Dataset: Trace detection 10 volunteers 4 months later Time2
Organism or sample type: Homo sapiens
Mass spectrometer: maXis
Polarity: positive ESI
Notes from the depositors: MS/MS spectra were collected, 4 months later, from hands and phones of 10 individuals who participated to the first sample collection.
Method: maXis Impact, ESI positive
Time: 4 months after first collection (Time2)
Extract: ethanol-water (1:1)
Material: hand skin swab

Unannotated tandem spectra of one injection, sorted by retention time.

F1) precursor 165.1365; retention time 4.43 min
163.045:255 163.025:121 156.131:172 155.054:356 139.129:344 138.124:999 133.092:363 133.028:223 111.120:344 96.079:286

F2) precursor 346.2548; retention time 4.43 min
346.256:358 332.880:288 332.111:308 329.246:404 328.247:999 325.155:333 313.156:313 311.229:282 310.241:474 298.882:333 282.249:313 277.091:288 275.193:282 175.139:298 159.092:282 154.064:293 151.148:313 151.102:313 149.093:358 141.020:282 135.127:419 133.094:278 111.112:459 98.105:666 97.107:288 95.090:288 91.054:323 76.037:605

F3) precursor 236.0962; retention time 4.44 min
236.098:999 228.064:143 227.134:149 227.055:178 219.141:178 219.103:120 218.149:158 209.046:397 196.135:184 195.103:126 191.021:190 189.113:134 175.097:178 171.104:140 167.049:129 165.028:114 159.049:187 149.015:164 145.021:120 139.084:126 137.056:152 135.076:126 125.094:324 119.979:175 119.083:231 97.101:178

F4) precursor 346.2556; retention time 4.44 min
329.252:619 328.246:999 326.239:418 317.113:425 310.234:827 307.179:403 301.098:410 289.139:410 286.132:544 277.124:425 271.229:574 256.211:619 254.218:455 241.117:522 236.093:470 235.207:425 217.191:440 207.208:462 201.151:440 184.112:500 174.116:410 173.080:447 134.081:485 133.101:507 125.093:455 109.101:432 95.085:447 81.069:432

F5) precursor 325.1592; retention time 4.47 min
325.162:999 323.212:214 323.168:324 292.142:183 289.190:227 289.149:210 285.279:193 273.201:231 271.039:183 267.264:296 266.243:186 265.144:207 253.184:186 242.092:193 217.083:224 214.161:217 189.056:186 183.138:234 171.099:186 165.955:224 154.122:685 151.070:183 149.095:214 143.107:207 139.117:220 133.103:190 119.084:231 103.993:200

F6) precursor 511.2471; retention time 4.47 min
511.251:999 509.304:234 509.260:188 481.164:153 477.360:150 441.202:150 435.220:156 349.246:185 347.151:156 323.143:287 319.224:156 313.219:158 295.155:150 293.163:153 265.192:166 265.098:153 241.794:150 229.167:153 229.137:183 227.132:153 213.782:169 195.069:161 188.111:156 167.080:161 161.086:177 155.148:175 150.122:158 143.074:188

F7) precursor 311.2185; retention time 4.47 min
311.219:512 309.213:605 305.138:504 298.095:496 295.226:437 293.207:999 275.199:521 269.122:773 263.225:529 235.098:479 231.123:437 212.075:596 211.170:537 208.057:706 193.159:437 192.087:496 181.126:487 179.108:437 171.109:445 167.108:504 159.114:470 148.968:445 138.130:479 125.099:596 123.088:537 121.100:479 107.084:453 99.082:562

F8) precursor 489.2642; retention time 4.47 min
487.307:383 487.224:647 471.264:823 469.333:528 457.206:421 454.261:471 453.245:434 453.147:377 450.236:390 433.296:390 377.232:478 374.071:446 343.164:484 311.158:383 297.112:383 289.136:396 284.226:377 284.169:402 283.150:496 261.111:446 245.136:434 227.130:999 215.053:427 191.110:584 189.130:402 164.083:364 141.051:377 129.052:396

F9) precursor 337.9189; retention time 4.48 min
337.921:999 336.218:165 336.179:281 335.174:130 312.282:122 307.197:124 303.732:157 293.821:157 293.130:127 292.166:167 285.920:213 281.118:113 263.077:143 261.060:130 243.161:132 239.177:127 225.079:138 217.154:119 181.059:154 163.141:149 155.063:167 150.100:124 143.107:116 141.053:127 137.061:143 119.089:189 111.046:146 99.042:140

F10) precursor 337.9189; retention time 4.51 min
337.920:999 336.254:227 335.966:306 320.153:198 319.146:246 317.112:198 315.937:212 315.675:198 308.198:257 306.151:224 283.187:216 279.126:198 267.147:246 260.141:212 248.089:235 235.055:201 227.174:246 227.024:250 216.105:198 214.105:216 210.146:205 198.153:198 180.080:220 151.112:190 137.105:246 137.059:253 134.104:216 99.040:201

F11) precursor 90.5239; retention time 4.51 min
88.037:122 88.023:532 88.003:140 79.016:999

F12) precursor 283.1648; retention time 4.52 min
283.163:999 281.131:246 267.189:240 267.157:294 265.163:335 265.089:356 264.196:459 263.129:554 259.121:322 250.065:520 240.145:308 238.279:144 234.019:294 233.152:397 231.135:356 224.148:342 195.139:356 194.081:356 189.130:233 183.106:404 165.163:322 165.023:301 133.096:246 129.054:356 123.075:363 109.052:308 107.049:472 98.987:438

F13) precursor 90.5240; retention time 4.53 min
89.018:110 88.041:132 88.022:999 88.001:250 79.898:34 79.018:447

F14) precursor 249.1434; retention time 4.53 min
249.147:999 247.219:39 245.046:130 238.092:142 233.116:27 232.072:160 230.114:52 229.086:108 227.057:76 225.112:162 219.073:103 214.042:76 207.067:79 193.117:106 183.977:83 173.007:155 124.990:108

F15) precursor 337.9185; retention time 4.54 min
336.188:999 336.152:581 329.147:790 322.219:639 321.676:743 321.305:650 320.167:616 319.171:558 318.251:569 318.162:674 317.148:674 307.113:627 306.130:558 303.219:743 279.156:697 263.080:639 259.125:581 248.118:627 241.111:883 234.098:697 225.106:848 219.176:581 193.026:848 171.107:732 169.126:627 169.105:732 156.099:662 83.082:708

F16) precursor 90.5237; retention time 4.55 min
88.022:908 81.881:29 79.017:999

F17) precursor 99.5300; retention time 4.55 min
97.031:884 91.029:541 90.009:791 88.960:156 88.084:343 88.059:343 88.037:291 88.024:728 88.002:572 87.987:156 79.014:999 78.008:583

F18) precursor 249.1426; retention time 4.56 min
249.145:999 243.099:176 237.101:237 232.924:196 217.201:139 216.955:173 208.103:88 208.077:224 207.082:163 205.079:142 203.083:152 191.139:41 189.048:129 187.138:41 187.089:119 183.111:169 182.060:203 169.048:169 167.064:203 158.979:146 150.100:95 149.134:180 129.000:176 121.065:240 119.063:176

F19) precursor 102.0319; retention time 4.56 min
100.029:357 99.948:40 99.850:38 97.029:450 91.027:129 88.022:999 82.019:122 79.016:542 78.990:126

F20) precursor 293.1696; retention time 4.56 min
293.173:999 291.154:813 278.152:477 275.206:460 275.155:566 262.139:477 257.200:513 253.115:460 252.087:513 242.117:575 242.036:407 234.080:583 231.105:513 226.943:566 223.059:495 210.103:433 208.034:442 205.116:469 197.081:460 183.101:893 181.153:619 171.036:416 164.109:539 135.118:521 126.978:469 120.067:495 117.072:389 99.080:575

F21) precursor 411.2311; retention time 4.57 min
409.218:999 391.392:695 379.293:532 377.231:500 365.156:554 348.198:521 343.217:554 331.121:500 323.145:619 315.159:739 311.235:695 308.125:511 299.085:500 295.158:532 283.083:608 281.161:543 265.108:674 243.050:500 234.092:663 219.138:695 219.097:695 211.137:630 209.152:597 181.150:728 177.120:684 115.084:500 111.084:847 95.084:641

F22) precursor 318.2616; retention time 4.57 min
318.266:961 314.157:459 301.956:402 299.192:565 297.178:396 297.144:390 288.128:427 279.928:390 279.166:352 278.142:339 277.140:553 274.098:383 263.142:452 239.177:440 217.163:327 209.115:327 202.097:383 200.172:364 199.169:999 193.120:377 189.109:377 174.121:339 173.133:358 157.090:390 151.075:333 133.101:364 107.089:327 93.067:685

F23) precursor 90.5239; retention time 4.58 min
88.999:333 88.021:338 79.075:68 79.017:999

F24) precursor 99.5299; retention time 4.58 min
97.013:811 93.024:261 88.022:999 78.995:912

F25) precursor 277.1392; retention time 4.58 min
277.140:999 275.081:68 269.112:90 265.121:99 259.195:121 258.101:132 256.154:172 256.093:82 255.002:93 254.869:75 248.129:97 247.999:97 247.122:117 243.177:86 243.062:108 233.067:99 223.089:139 212.980:99 211.991:82 209.043:141 205.105:123 151.104:99 135.111:79 134.099:99 125.092:130 119.083:108 116.966:126 99.086:117

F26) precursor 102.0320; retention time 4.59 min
100.033:110 97.027:368 88.023:999 81.926:38 79.016:791

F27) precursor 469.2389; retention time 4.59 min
469.240:999 467.267:286 467.218:270 452.245:110 437.116:117 417.328:101 415.154:114 368.121:106 367.193:115 340.160:108 309.069:132 308.122:149 301.136:97 299.126:119 299.057:108 281.134:112 277.187:114 269.144:97 259.205:134 255.081:114 245.080:114 209.061:105 187.026:103 157.065:97 153.085:112 151.116:105 135.083:121 91.943:110

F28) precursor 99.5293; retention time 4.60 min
97.029:999 89.093:305

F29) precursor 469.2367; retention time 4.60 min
469.242:999 467.290:172 467.247:475 466.272:181 452.215:176 451.216:127 435.281:107 434.261:105 358.116:114 331.208:110 303.108:116 300.995:123 295.099:148 282.006:109 267.164:133 249.012:105 247.009:103 246.115:114 244.062:103 225.115:109 201.167:114 197.151:109 193.073:105 182.086:155 177.154:129 175.150:112 147.106:105 125.070:109

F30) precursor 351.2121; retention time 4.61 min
351.215:999 349.305:110 349.199:170 349.153:106 342.163:106 338.678:130 335.189:115 333.204:168 331.179:240 329.150:132 321.172:115 315.198:112 308.177:117 305.215:139 293.081:119 285.065:121 274.157:121 263.151:106 255.100:152 229.140:159 227.063:130 205.113:115 201.159:108 173.080:161 127.070:121 123.082:128 109.099:106 101.021:148

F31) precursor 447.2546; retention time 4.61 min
445.261:931 445.229:540 438.248:447 429.256:999 428.273:459 428.231:379 427.279:360 413.266:354 412.236:341 412.199:372 411.242:689 404.705:372 404.137:372 377.191:428 282.153:366 277.101:379 261.121:335 259.151:534 253.143:372 245.136:490 243.093:403 240.135:354 213.146:335 195.133:403 180.083:348 165.125:466 142.045:360 123.042:372

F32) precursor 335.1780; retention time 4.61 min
335.180:970 333.200:999 315.279:410 315.254:374 314.114:460 292.186:381 291.160:352 290.138:481 281.198:446 253.080:446 251.083:359 245.083:402 243.090:323 227.183:374 222.109:503 221.113:395 210.183:316 202.131:489 199.149:352 197.056:395 171.099:331 167.074:417 165.035:446 154.059:439 153.018:323 151.106:388 137.056:359 121.098:424

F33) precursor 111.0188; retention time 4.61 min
109.017:962 102.028:382 100.009:999 99.872:103 99.017:397 98.963:191 97.027:529 91.010:485 88.022:588 79.013:389 78.001:397

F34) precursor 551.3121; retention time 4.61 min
549.371:999 549.300:682 527.988:341 487.159:252 465.297:201 445.217:194 433.221:201 357.224:194 350.157:205 333.247:198 325.158:215 307.104:222 290.211:249 283.173:194 272.154:201 255.147:218 251.119:208 229.019:198 227.117:218 225.107:341 191.070:208 180.078:201 176.041:215 163.078:198 161.061:205 137.056:235 136.079:191 119.050:198

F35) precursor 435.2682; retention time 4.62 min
435.269:999 433.317:77 433.248:406 417.265:97 415.316:81 389.237:86 387.206:77 358.139:105 351.182:79 327.729:95 326.153:86 320.196:86 313.117:83 307.186:90 307.148:97 267.183:81 245.142:83 227.057:79 189.087:90 176.937:81 175.194:98 173.133:91 154.150:84 139.050:84 123.114:92 99.080:88 97.062:76 79.054:91

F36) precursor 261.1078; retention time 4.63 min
261.110:999 255.085:96 249.131:79 243.167:117 240.237:86 235.016:96 233.131:143 231.066:151 227.141:105 225.085:120 225.049:146 220.055:155 205.127:115 205.090:122 204.111:122 203.043:153 199.180:146 198.094:143 197.115:115 190.114:120 184.082:110 169.033:194 157.013:112 151.070:146 149.100:100 148.835:153 145.088:163 98.979:141

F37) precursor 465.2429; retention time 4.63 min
465.243:999 463.266:830 445.250:307 442.676:234 431.272:311 387.206:281 369.210:229 345.178:272 321.212:238 315.159:290 314.675:242 310.134:272 279.774:285 267.147:238 263.090:238 261.105:277 249.106:523 227.063:272 224.077:225 223.124:225 219.100:238 193.087:225 175.970:307 163.070:242 146.101:281 135.115:272 113.064:264 95.088:303

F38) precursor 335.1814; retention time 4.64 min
335.184:999 333.212:753 333.175:608 333.161:514 325.198:376 323.141:369 317.279:391 316.149:463 306.165:456 302.114:355 296.016:369 295.143:369 291.112:376 287.072:637 271.147:478 261.144:355 247.128:405 229.161:492 216.061:449 207.108:717 205.082:355 200.127:521 169.160:384 165.171:449 137.017:456 127.077:500 109.031:434 85.063:442

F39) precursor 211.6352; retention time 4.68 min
210.082:183 209.133:761 209.109:175 201.127:166 201.105:195 200.234:166 200.177:152 200.129:999 199.112:177 195.086:180 194.908:169 193.123:157 192.073:157 191.125:759 189.092:180 181.118:143 179.109:169 173.059:155 167.085:169 157.120:149 153.075:175 151.067:200 143.994:198 126.018:146 125.987:177 122.052:177 99.080:160 84.959:169

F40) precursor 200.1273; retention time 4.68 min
200.129:999 196.143:47 193.909:157 191.161:204 191.124:400 186.091:223 182.188:149 140.996:196 135.963:227 98.975:239

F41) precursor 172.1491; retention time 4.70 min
172.151:999 170.155:96 170.043:128 168.144:76 166.021:78 161.061:119 157.877:75 156.133:232 155.140:86 154.131:78 150.068:126 150.015:91 143.994:65 143.129:80 142.119:210 138.135:116 132.002:56 130.012:136 129.105:303 128.106:325 126.877:40 126.091:58 125.960:71 125.130:83 122.090:101 114.086:109 111.035:103 104.066:23

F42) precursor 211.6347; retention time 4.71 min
209.134:775 202.084:349 201.091:325 200.125:852 199.885:418 198.772:356 191.208:472 191.128:976 188.021:488 187.963:573 187.140:472 187.105:534 178.093:410 172.149:403 169.952:472 151.050:380 149.153:364 149.058:457 143.996:999 137.105:256 135.111:449 130.042:387 125.987:364 114.061:372 109.061:333 105.068:333 101.051:465 99.044:434

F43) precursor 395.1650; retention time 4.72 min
395.166:999 393.232:48 393.181:44 392.199:44 380.278:48 369.198:44 359.258:66 356.220:51 351.193:60 345.096:44 339.114:52 325.104:42 324.670:46 322.136:58 316.988:43 301.101:42 300.163:47 280.164:49 270.148:48 263.157:47 248.092:51 228.104:55 209.060:44 202.105:41 191.070:41 184.090:50 141.941:45 88.076:51

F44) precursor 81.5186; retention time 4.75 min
79.015:999

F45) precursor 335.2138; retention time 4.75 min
335.217:999 333.665:427 333.195:321 333.134:350 316.135:345 315.162:310 299.846:415 297.256:339 293.139:526 291.187:333 290.142:310 272.203:345 261.041:339 231.145:327 225.094:380 219.884:321 208.114:385 198.091:304 185.993:350 179.125:310 177.099:438 173.057:374 167.068:584 145.047:345 139.084:385 135.039:310 133.096:385 125.092:380

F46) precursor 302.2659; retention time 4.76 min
300.139:147 293.177:154 290.162:145 284.296:141 284.263:231 277.164:138 272.141:141 268.202:164 267.249:227 266.309:160 266.249:999 264.227:203 261.130:218 257.117:145 249.219:210 248.235:201 241.117:147 236.239:426 233.100:177 228.120:151 203.103:136 196.068:173 192.990:149 183.179:344 154.096:151 137.054:164 123.124:138 77.093:151

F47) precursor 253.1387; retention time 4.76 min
253.142:999 248.008:140 241.077:114 235.208:417 235.110:299 234.116:177 231.081:210 223.050:155 221.122:188 219.129:159 218.096:306 217.092:291 212.046:147 208.850:107 200.136:66 163.096:77 157.043:170 156.106:133 153.053:184 150.027:173 148.035:240 147.109:103 123.079:188 119.083:173 111.071:184 95.064:217 82.027:229

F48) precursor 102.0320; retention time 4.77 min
100.030:190 99.996:60 97.031:216 93.061:57 90.086:60 88.021:735 87.998:213 87.966:99 84.957:270 80.017:238 79.082:68 79.016:999 78.896:170

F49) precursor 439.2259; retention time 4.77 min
437.239:999 437.197:651 423.349:331 411.121:331 388.225:337 385.157:331 372.698:320 372.291:331 326.125:421 309.165:359 303.091:326 279.119:365 277.078:320 273.113:354 264.147:309 251.020:320 234.141:348 217.078:331 203.163:415 187.110:320 165.125:354 153.129:365 135.120:393 134.102:365 124.084:382 124.037:376 123.116:320 121.098:354

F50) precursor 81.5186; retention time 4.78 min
79.807:141 79.521:373 79.016:999

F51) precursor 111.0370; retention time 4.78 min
109.019:362 107.015:292 100.117:86 100.011:654 99.011:324 97.029:330 97.009:362 92.921:76 92.016:275 91.024:324 88.021:999 88.000:621 87.000:297 79.018:346 78.997:351
